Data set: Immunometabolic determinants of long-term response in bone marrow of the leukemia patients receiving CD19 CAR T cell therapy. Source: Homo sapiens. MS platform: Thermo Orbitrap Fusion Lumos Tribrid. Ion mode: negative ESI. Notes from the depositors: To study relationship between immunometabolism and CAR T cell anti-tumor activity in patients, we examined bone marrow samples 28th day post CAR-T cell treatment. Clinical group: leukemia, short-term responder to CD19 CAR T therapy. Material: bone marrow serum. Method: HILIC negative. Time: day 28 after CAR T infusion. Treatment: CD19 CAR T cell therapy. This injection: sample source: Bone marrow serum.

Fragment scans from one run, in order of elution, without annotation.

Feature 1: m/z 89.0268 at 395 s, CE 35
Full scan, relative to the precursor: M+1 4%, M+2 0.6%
m/z 89.0240[529] | 43.0185[999] | 41.0029[277]

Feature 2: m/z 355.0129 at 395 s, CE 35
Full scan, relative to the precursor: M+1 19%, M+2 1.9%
m/z 337.0014[72] | 293.0111[105] | 249.0213[117] | 231.0109[45] | 163.0755[44] | 126.9486[51] | 116.9279[999] | 100.9331[582] | 99.9252[185] | 84.9382[61]

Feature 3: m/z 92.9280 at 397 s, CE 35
m/z 92.9276[156] | 65.0142[42] | 60.0168[61] | 59.0134[999]

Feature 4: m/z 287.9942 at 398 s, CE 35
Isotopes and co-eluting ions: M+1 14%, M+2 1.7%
m/z 59.0134[999]

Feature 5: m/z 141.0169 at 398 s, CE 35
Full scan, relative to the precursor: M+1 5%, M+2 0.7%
m/z 59.0134[999]

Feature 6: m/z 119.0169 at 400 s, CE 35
m/z 59.0134[999]

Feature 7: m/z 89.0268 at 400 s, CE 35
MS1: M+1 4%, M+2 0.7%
m/z 89.0239[541] | 43.0185[999] | 41.0029[270]

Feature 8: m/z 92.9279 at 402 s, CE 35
m/z 92.9275[109] | 60.0168[61] | 59.0134[999]

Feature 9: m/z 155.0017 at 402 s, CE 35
m/z 111.0195[48] | 59.0134[999] | 41.9981[48]

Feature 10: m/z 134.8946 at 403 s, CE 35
m/z 134.8941[999] | 99.9253[754]

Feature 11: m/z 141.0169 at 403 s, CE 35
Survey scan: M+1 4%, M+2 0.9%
m/z 59.0134[999]

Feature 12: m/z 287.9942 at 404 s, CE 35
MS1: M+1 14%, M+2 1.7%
m/z 59.0134[999]
